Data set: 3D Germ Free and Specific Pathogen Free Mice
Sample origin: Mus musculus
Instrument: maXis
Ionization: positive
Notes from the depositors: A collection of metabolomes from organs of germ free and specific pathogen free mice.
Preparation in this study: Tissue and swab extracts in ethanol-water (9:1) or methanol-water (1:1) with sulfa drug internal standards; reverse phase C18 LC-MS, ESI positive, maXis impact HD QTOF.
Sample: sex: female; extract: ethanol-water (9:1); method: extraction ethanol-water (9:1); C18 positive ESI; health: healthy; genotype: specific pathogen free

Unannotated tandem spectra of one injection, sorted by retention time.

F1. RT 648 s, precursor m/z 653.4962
653.493 999
588.545 132
561.449 132
523.403 120
522.322 153
495.021 127
325.271 125
321.147 118
277.175 132
258.143 118
240.056 134
222.878 113
195.152 155
190.896 160

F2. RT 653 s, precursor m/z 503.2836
503.284 999
501.330 296
462.985 110
458.496 119
457.282 238
416.501 106
392.244 128
284.162 141
189.085 141
184.098 115
143.088 260
138.055 112
107.975 128
92.052 143

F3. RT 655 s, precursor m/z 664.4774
664.481 496
662.493 999
552.352 164
551.371 150
550.367 214
548.389 114
531.315 113
497.120 103
447.310 102
439.216 124
380.196 188
252.126 95
227.196 109
87.045 97

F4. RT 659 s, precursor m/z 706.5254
706.528 999
703.521 555
702.500 203
595.398 312
594.395 387
589.482 174
496.261 151
483.292 151
465.263 154
436.270 159
384.192 174
339.287 156
184.074 369
121.067 159

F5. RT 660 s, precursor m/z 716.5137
716.524 999
576.496 295
575.508 444
463.297 349
335.221 505
323.210 237
267.086 254
242.279 244
233.186 268
184.076 346
175.033 234
164.012 406
158.970 264
95.089 247

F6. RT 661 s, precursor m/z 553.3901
553.388 361
551.628 27
327.210 21
315.180 92
314.183 197
313.181 999
312.169 35
308.332 20
263.196 108

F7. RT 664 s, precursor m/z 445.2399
445.241 999
443.332 188
427.355 111
400.238 177
399.239 190
353.224 109
341.196 184
208.890 115
206.895 115
184.883 107
177.017 107
158.970 152
143.011 139
81.072 132

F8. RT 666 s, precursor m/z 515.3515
515.354 999
513.398 128
501.709 141
469.310 141
426.955 135
420.295 122
414.981 137
383.853 124
345.240 126
241.058 139
200.197 130
184.890 224
176.068 130
109.066 122

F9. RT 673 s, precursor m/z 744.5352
744.535 999
742.539 123
703.468 146
684.508 118
530.839 131
385.276 157
336.211 106
317.241 113
270.968 138
229.144 121
216.921 169
158.966 116
94.073 114
62.083 119

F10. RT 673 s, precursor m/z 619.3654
619.368 999
617.407 219
602.991 122
582.889 122
573.365 152
553.378 116
536.391 118
480.744 183
388.145 130
355.979 124
264.260 120
225.110 124
216.927 114
164.917 138

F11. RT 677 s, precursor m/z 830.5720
830.575 999
828.553 205
771.565 209
770.551 171
703.005 137
462.000 135
387.205 149
359.196 122
334.165 454
316.156 158
259.092 169
145.086 155
117.089 164
87.043 146

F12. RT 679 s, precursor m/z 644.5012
535.324 588
392.276 426
391.281 529
226.956 362
221.184 304
213.076 999
211.060 470
200.953 313
195.067 490
193.049 377
165.052 343
149.057 436
135.005 353
131.035 338

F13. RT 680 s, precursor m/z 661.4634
661.466 999
553.359 146
549.338 327
489.317 282
414.252 163
367.204 153
334.233 175
323.177 175
316.211 148
256.912 205
255.220 148
230.984 172
200.120 153
87.045 170

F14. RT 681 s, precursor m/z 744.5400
744.539 999
742.523 199
688.513 93
685.522 60
684.514 102
683.508 51
666.529 67
633.408 47
632.406 50
630.400 51
572.393 71
308.151 116
290.140 71
251.094 85

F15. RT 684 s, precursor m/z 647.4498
647.450 999
589.438 126
588.440 121
587.433 199
538.343 74
537.344 91
535.322 186
475.298 101
474.296 173
363.176 151
262.254 115
213.074 82
211.062 294
194.129 87

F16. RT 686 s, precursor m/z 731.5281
731.531 140
729.818 132
729.506 175
727.956 128
727.486 144
330.862 191
294.939 199
293.177 150
267.156 177
251.153 134
250.140 235
184.073 999
137.063 136
91.029 136

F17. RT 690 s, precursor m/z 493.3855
493.388 999
489.333 81
475.436 91
450.980 94
437.202 86
383.272 89
382.261 84
381.261 384
270.148 87
269.137 122
229.021 95
225.942 91
184.983 95
180.987 86

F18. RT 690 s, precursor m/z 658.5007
658.499 999
656.581 176
656.485 946
549.341 110
547.368 210
546.375 264
545.359 189
544.459 101
544.360 106
425.261 93
226.952 93
225.079 91
216.929 113
193.127 115

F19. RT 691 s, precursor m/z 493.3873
493.387 728
383.284 154
382.262 299
381.262 999
343.997 95
269.138 330
265.182 89
189.895 89
189.050 98
178.227 111
176.032 90
171.884 100
132.992 102
110.105 99

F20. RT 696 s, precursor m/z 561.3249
561.326 487
559.517 999
559.381 890
547.245 128
515.325 172
514.529 133
310.309 142
299.307 135
292.917 135
280.268 154
238.933 147
226.810 133
182.939 170
117.972 135

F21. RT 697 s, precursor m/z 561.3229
561.323 999
559.514 732
559.377 669
558.416 139
516.437 111
516.332 121
515.326 150
391.212 123
357.130 125
339.176 123
309.320 109
243.853 111
184.900 129
135.002 109

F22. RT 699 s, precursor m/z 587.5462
587.546 999
585.463 219
577.238 127
505.321 119
476.415 163
471.788 123
454.701 109
450.987 117
226.947 175
158.962 171
147.920 113
134.998 111
120.989 125
117.093 131

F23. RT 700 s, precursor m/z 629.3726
629.381 999
627.477 135
626.424 128
616.785 135
562.477 140
549.401 169
315.180 123
291.210 135
272.959 147
264.189 150
222.964 150
216.930 161
153.125 140
135.008 173

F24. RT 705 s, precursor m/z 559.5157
559.516 999
554.829 125
539.351 147
537.363 114
515.317 201
457.277 149
368.700 132
337.970 152
277.142 112
226.950 223
216.925 118
184.891 112
163.000 132
141.167 138

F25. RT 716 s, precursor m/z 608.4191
608.421 999
606.424 137
605.481 139
588.883 132
550.509 112
509.871 128
473.798 119
342.714 144
316.204 137
216.924 125
200.117 162
186.128 178
157.123 150
99.065 164

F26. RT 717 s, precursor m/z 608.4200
608.418 999
605.412 82
562.444 72
553.836 100
551.233 73
477.293 82
403.460 79
370.763 80
335.220 73
312.693 87
311.296 93
145.091 97
101.070 79
87.041 82

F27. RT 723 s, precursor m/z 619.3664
619.366 999
583.396 133
574.362 185
524.336 133
483.912 135
461.351 137
452.944 126
342.207 161
242.854 128
216.967 148
144.901 165
140.066 137
139.068 141
90.979 133

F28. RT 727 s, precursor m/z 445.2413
445.240 999
443.339 217
443.307 217
401.239 172
399.236 185
363.190 109
354.241 151
353.202 109
342.197 97
238.977 124
208.896 97
208.061 111
140.050 122
107.087 122

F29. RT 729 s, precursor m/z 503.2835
503.283 999
501.377 200
458.281 168
457.273 175
363.221 100
342.198 103
334.981 118
300.999 109
231.021 109
216.925 116
184.887 143
158.963 98
135.075 107
107.971 107

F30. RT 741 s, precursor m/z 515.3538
515.352 999
513.371 123
411.267 222
409.716 110
299.874 118
297.935 104
291.771 118
226.945 106
224.975 116
172.865 104
134.996 99
133.090 99
107.076 125
80.946 112

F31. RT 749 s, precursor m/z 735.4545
735.456 999
656.974 199
442.301 215
378.815 196
244.161 232
226.951 281
216.917 271
192.926 215
184.073 911
164.007 193
124.034 219
106.963 202
90.982 199
86.093 229

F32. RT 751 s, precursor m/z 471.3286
471.327 999
469.406 120
423.479 106
384.955 100
365.690 114
327.124 104
272.968 106
268.966 100
260.997 88
224.758 112
206.044 100
185.884 131
184.897 112
175.036 90

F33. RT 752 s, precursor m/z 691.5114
691.514 999
689.591 93
689.499 547
689.452 363
687.149 100
579.394 99
577.367 126
352.900 96
226.952 150
218.929 97
158.962 194
150.929 93
148.984 175
132.990 103

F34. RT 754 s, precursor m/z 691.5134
691.509 999
689.498 280
628.792 69
580.386 85
579.373 110
525.013 72
310.884 70
264.145 70
226.946 74
211.036 73
178.122 69
167.071 69
158.961 74
147.865 69

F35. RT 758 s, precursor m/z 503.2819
503.282 999
501.341 263
458.279 146
457.280 458
399.233 161
353.283 138
336.983 174
226.953 136
184.886 257
176.067 187
135.000 134
120.004 144
107.964 132
90.987 138

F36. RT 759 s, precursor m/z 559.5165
559.514 999
557.516 166
557.487 206
541.295 145
515.319 497
501.099 143
353.989 158
353.171 143
279.174 169
234.910 145
158.964 277
150.933 153
134.998 158
128.949 161

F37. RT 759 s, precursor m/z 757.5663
757.571 999
734.473 172
691.494 289
650.968 161
573.467 161
488.894 199
289.217 164
226.952 283
218.916 181
216.924 485
215.159 254
204.125 175
184.073 675
87.049 199

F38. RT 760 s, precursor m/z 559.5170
559.517 999
454.967 130
431.919 138
409.806 140
260.997 136
255.000 140
230.957 130
226.952 259
216.956 158
216.923 298
200.954 154
177.072 124
158.961 174
135.003 211

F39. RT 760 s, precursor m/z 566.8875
565.337 142
371.253 154
362.923 175
304.973 168
227.007 156
226.951 999
216.922 243
204.108 158
198.961 156
198.193 151
184.893 144
158.962 231
120.093 194
90.976 137

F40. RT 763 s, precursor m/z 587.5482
587.545 999
585.438 175
543.990 117
505.004 107
488.950 115
338.148 127
320.296 107
315.194 109
255.973 143
226.948 173
216.917 123
184.899 133
158.964 121
131.089 153

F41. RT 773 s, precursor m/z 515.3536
515.351 999
471.313 133
381.797 156
328.048 131
283.262 135
270.310 131
257.265 128
256.268 156
235.004 133
177.781 128
175.959 135
163.001 133
95.090 133
69.975 183

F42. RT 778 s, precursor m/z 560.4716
540.565 782
518.989 490
517.378 612
515.332 999
472.420 500
457.287 462
444.146 471
415.309 603
400.237 565
375.891 556
358.850 490
284.259 763
242.291 584
82.947 509

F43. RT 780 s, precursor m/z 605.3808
603.498 118
603.404 686
602.312 78
538.393 500
537.482 82
537.395 999
509.365 82
487.856 110
384.386 110
346.797 87
246.046 99
177.085 112
130.158 80
87.045 97

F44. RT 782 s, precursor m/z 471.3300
471.329 999
469.392 90
469.307 163
469.203 84
468.480 84
467.453 117
427.248 143
411.249 53
365.835 106
330.206 108
266.093 77
240.263 84
188.078 57
179.099 53
